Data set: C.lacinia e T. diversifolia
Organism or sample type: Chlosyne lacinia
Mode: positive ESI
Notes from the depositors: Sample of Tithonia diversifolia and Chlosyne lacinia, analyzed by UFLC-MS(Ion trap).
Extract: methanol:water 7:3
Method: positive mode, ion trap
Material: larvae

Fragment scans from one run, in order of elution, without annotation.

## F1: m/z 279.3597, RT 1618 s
# above 33% of base peak
149.091; 219.143
# 8-33%
201.108; 205.149
# below 8%
138.147; 152.148; 191.025; 197.241; 243.180; 245.117

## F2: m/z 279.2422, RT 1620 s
# above 33% of base peak
219.142
# 8-33%
149.086; 201.090; 205.060
# below 8%
187.179; 191.180; 220.179; 232.179; 233.211; 251.273; 261.023; 261.292

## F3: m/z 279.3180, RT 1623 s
# above 33% of base peak
219.096
# 8-33%
149.145; 201.111; 243.243
# below 8%
204.950; 205.168; 217.211; 220.148; 223.172; 242.931; 261.211

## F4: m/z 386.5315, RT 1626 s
# above 33% of base peak
301.268
# 8-33%
333.992
# below 8%
164.960; 316.054; 329.054; 341.304; 350.961

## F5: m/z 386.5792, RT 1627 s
# above 33% of base peak
301.284
# 8-33%
341.274; 368.867
# below 8%
324.242

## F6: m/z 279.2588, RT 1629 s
# above 33% of base peak
149.107; 219.091
# 8-33%
201.111
# below 8%
204.803; 205.100; 215.117; 219.239; 223.234; 261.234

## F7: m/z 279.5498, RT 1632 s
# above 33% of base peak
219.133
# 8-33%
149.123; 201.103; 205.124
# below 8%
161.210; 167.055; 215.179; 223.185; 242.170; 242.898

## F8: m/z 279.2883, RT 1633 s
# above 33% of base peak
219.141
# 8-33%
149.114; 201.061; 205.092
# below 8%
217.085; 223.117; 225.241; 261.211

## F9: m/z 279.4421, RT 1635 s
# above 33% of base peak
219.129
# 8-33%
149.095; 201.095; 205.126
# below 8%
187.148; 251.961; 261.090; 262.054

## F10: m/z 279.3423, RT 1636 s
# above 33% of base peak
219.125
# 8-33%
149.122; 201.124; 205.148
# below 8%
204.873; 236.086; 243.223; 251.086; 260.304; 261.180

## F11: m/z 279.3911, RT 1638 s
# above 33% of base peak
219.127
# 8-33%
149.118; 201.139; 205.130
# below 8%
173.961; 189.170; 220.086; 255.867; 261.301

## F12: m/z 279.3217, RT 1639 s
# above 33% of base peak
219.141
# 8-33%
149.113; 201.130; 205.137
# below 8%
165.180; 177.117; 204.807; 210.805; 237.960

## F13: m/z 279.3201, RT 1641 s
# above 33% of base peak
219.133
# 8-33%
149.068; 201.131; 205.117
# below 8%
169.179; 177.148; 197.148; 211.117; 215.148; 257.054; 263.179

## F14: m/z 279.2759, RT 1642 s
# above 33% of base peak
149.103; 219.113
# 8-33%
205.009
# below 8%
200.999; 201.192; 205.180; 243.116; 261.273; 263.304

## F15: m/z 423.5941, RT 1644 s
# above 33% of base peak
353.327
# 8-33%
201.117; 243.148; 354.297; 376.898; 377.961; 405.480
# below 8%
218.960; 287.083; 324.115; 328.021; 333.304; 355.120; 366.742; 378.338; 379.933

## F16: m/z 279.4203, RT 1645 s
# above 33% of base peak
149.151; 219.154
# 8-33%
201.101; 205.122
# below 8%
194.055; 220.273; 238.023; 243.242; 244.273; 256.928; 261.211

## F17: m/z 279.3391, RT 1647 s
# above 33% of base peak
149.080; 219.115
# 8-33%
201.057; 205.164; 233.086
# below 8%
215.148; 255.992

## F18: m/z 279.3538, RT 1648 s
# above 33% of base peak
219.133
# 8-33%
149.137; 201.201; 205.137
# below 8%
163.083; 194.054; 215.179; 221.068; 237.210; 243.281; 261.148; 263.023

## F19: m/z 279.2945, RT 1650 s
# above 33% of base peak
149.127; 219.144
# 8-33%
201.140; 205.127; 261.203
# below 8%
191.150; 197.117; 211.023; 220.273; 243.148

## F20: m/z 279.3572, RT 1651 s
# above 33% of base peak
149.099; 219.105
# 8-33%
201.095; 205.018
# below 8%
145.023; 163.211; 215.055; 225.148

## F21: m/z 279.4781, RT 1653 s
# above 33% of base peak
219.105
# 8-33%
149.133; 201.138; 204.920
# below 8%
167.055; 173.211; 205.047; 215.023; 233.117; 237.929; 261.189

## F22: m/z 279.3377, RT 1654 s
# above 33% of base peak
149.116; 219.119
# 8-33%
201.099; 205.109
# below 8%
194.055; 203.084; 221.117; 223.201; 233.242

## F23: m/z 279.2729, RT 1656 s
# above 33% of base peak
219.113
# 8-33%
149.117; 201.108; 205.142
# below 8%
148.835; 169.148; 243.272; 261.274

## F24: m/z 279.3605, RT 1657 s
# above 33% of base peak
149.137; 219.115
# 8-33%
159.148; 201.190; 204.852; 251.149; 262.023
# below 8%
124.148; 147.179; 173.148; 205.126; 220.022; 223.178; 237.992; 243.242

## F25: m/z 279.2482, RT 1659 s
# above 33% of base peak
149.115; 219.143
# 8-33%
201.131; 205.056
# below 8%
187.211; 215.167; 260.242; 261.242

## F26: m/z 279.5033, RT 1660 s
# above 33% of base peak
219.120
# 8-33%
149.113; 201.150; 205.094
# below 8%
150.023; 151.086; 167.129; 207.179; 223.053; 233.148; 243.075; 247.179; 261.172

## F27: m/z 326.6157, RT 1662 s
# above 33% of base peak
308.366; 309.383
# 8-33%
247.287
# below 8%
139.116; 144.179; 177.148; 191.211; 199.117; 265.327; 270.336; 294.336

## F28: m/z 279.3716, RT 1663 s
# above 33% of base peak
149.089; 219.136
# 8-33%
201.116; 205.056
# below 8%
159.179; 174.179; 191.148; 243.117

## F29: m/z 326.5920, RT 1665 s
# above 33% of base peak
308.375; 309.359
# 8-33%
265.325
# below 8%
119.992; 141.148; 193.211; 247.197; 274.054

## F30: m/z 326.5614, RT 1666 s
# above 33% of base peak
308.357; 309.349
# 8-33%
111.231; 247.305
# below 8%
95.334; 99.241; 121.180; 123.211; 149.273; 163.336; 177.273; 308.637; 309.654

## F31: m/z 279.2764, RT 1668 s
# above 33% of base peak
149.071; 219.145
# 8-33%
201.048; 205.182
# below 8%
163.180; 167.023; 171.086; 173.086; 204.937; 207.117; 223.148

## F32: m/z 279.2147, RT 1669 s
# above 33% of base peak
149.101; 219.140
# 8-33%
201.106; 205.164
# below 8%
191.220; 197.147; 217.961; 261.242

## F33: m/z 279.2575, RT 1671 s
# above 33% of base peak
219.142
# 8-33%
149.101; 201.132
# below 8%
205.130; 243.148; 261.305

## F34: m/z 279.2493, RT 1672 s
# above 33% of base peak
219.148
# 8-33%
149.063; 201.066; 233.219
# below 8%
155.148; 205.194; 241.117

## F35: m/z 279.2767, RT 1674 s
# above 33% of base peak
149.150; 219.132
# 8-33%
201.216; 205.139
# below 8%
189.055; 243.108; 261.148

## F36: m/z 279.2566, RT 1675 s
# above 33% of base peak
219.134
# 8-33%
149.164; 201.148; 205.206
# below 8%
163.179; 173.180; 215.242; 232.179; 243.086

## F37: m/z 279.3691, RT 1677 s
# above 33% of base peak
219.136
# 8-33%
149.136; 201.127
# below 8%
133.162; 161.179; 167.133; 173.180; 191.148; 204.902; 205.141; 220.273

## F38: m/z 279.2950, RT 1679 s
# above 33% of base peak
219.110
# 8-33%
149.101; 201.101; 205.146
# below 8%
183.117; 199.148; 221.054; 243.180

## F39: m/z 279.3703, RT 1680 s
# above 33% of base peak
149.108; 219.104
# 8-33%
201.186; 205.180
# below 8%
113.055; 187.085; 204.924; 243.211

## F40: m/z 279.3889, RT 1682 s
# above 33% of base peak
219.119
# 8-33%
149.086; 201.082; 205.061
# below 8%
147.179; 163.180; 181.148; 194.023; 233.086; 235.273; 243.305

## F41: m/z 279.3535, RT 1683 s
# above 33% of base peak
149.101; 201.111; 219.150
# 8-33%
205.068
# below 8%
220.085; 223.117; 243.117; 261.242

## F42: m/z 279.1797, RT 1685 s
# above 33% of base peak
149.102; 219.139
# 8-33%
201.105; 205.094
# below 8%
167.085; 237.148; 261.023

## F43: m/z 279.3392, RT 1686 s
# above 33% of base peak
219.118
# 8-33%
149.160; 201.130
# below 8%
182.211; 205.148; 243.305; 250.023; 261.118; 273.242

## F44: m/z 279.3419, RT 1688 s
# above 33% of base peak
219.149
# 8-33%
149.105; 201.113; 205.158
# below 8%
167.055; 188.930; 190.841; 215.096; 223.156; 233.117; 247.272; 261.186

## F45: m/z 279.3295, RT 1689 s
# above 33% of base peak
219.117
# 8-33%
149.110; 201.062; 205.175
# below 8%
153.179; 191.111; 215.211; 217.211; 223.166; 243.179

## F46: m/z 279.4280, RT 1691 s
# above 33% of base peak
219.138
# 8-33%
149.095; 201.128; 205.127
# below 8%
215.273; 261.055

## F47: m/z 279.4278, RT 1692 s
# above 33% of base peak
219.100
# 8-33%
149.114; 201.122; 205.134
# below 8%
167.085; 223.149; 233.143; 243.300; 264.179

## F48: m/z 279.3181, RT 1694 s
# above 33% of base peak
219.112
# 8-33%
149.060; 201.128; 205.134
# below 8%
167.086; 203.836; 215.118; 220.210; 233.091

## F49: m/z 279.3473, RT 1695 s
# above 33% of base peak
219.131
# 8-33%
149.135; 201.090; 205.142
# below 8%
167.067; 177.179; 182.992; 189.086; 197.142; 200.810; 221.023; 223.060; 223.279; 233.179; 250.273

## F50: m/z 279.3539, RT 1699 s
# above 33% of base peak
149.145; 219.135
# 8-33%
201.116; 205.188
# below 8%
173.148; 189.898; 203.148; 204.869; 215.017; 215.168; 218.211; 223.210; 261.232

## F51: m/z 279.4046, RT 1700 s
# above 33% of base peak
149.109; 219.123
# 8-33%
201.109; 205.173
# below 8%
121.148; 137.180; 165.148; 167.206; 191.210; 223.086; 261.187

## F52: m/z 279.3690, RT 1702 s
# above 33% of base peak
219.081
# 8-33%
149.127; 201.132; 205.080
# below 8%
193.929; 199.241; 215.272; 233.210; 238.148; 251.148; 261.148

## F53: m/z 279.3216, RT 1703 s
# above 33% of base peak
149.155; 219.125
# 8-33%
201.106; 205.122
# below 8%
159.179; 201.221; 204.828; 223.086; 241.305; 261.211

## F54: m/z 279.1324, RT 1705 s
# above 33% of base peak
219.116
# 8-33%
149.095; 201.144; 205.143; 261.148
# below 8%
169.179; 214.930; 250.742

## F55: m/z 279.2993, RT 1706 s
# above 33% of base peak
149.142; 219.144
# 8-33%
201.132; 205.005
# below 8%
182.991; 194.085; 205.177; 233.194; 237.961; 260.211; 261.246

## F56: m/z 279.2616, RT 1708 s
# above 33% of base peak
149.094; 219.117
# 8-33%
201.084; 205.056
# below 8%
163.179; 191.085; 204.775; 233.242; 243.057

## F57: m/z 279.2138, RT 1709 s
# above 33% of base peak
149.084; 219.146
# 8-33%
201.126
# below 8%
205.177; 214.211; 261.102

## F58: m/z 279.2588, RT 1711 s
# above 33% of base peak
149.089; 219.109
# 8-33%
201.076; 205.112
# below 8%
187.180; 191.210; 193.961; 215.085; 242.961; 243.308; 261.309

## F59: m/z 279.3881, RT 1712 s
# above 33% of base peak
219.147
# 8-33%
149.094; 201.153; 205.158
# below 8%
178.210; 179.148; 189.242; 221.121; 222.244; 251.148; 261.991

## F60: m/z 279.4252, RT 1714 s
# above 33% of base peak
149.089; 219.121
# 8-33%
201.085; 205.120
# below 8%
167.180; 194.180; 211.054; 220.087; 237.086; 237.961; 251.961; 256.023; 261.171

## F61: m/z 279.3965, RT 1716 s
# above 33% of base peak
219.141
# 8-33%
149.162; 201.108; 205.073
# below 8%
135.961; 191.150; 193.930; 210.961; 223.242; 243.086; 261.156; 264.210

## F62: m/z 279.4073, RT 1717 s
# above 33% of base peak
219.123
# 8-33%
149.136; 201.111; 205.118
# below 8%
219.992; 229.241; 233.118; 237.054; 260.961

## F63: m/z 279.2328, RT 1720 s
# above 33% of base peak
149.146; 219.127
# 8-33%
201.125; 205.077
# below 8%
163.211; 195.085; 215.148; 220.210; 237.898; 260.273; 261.211
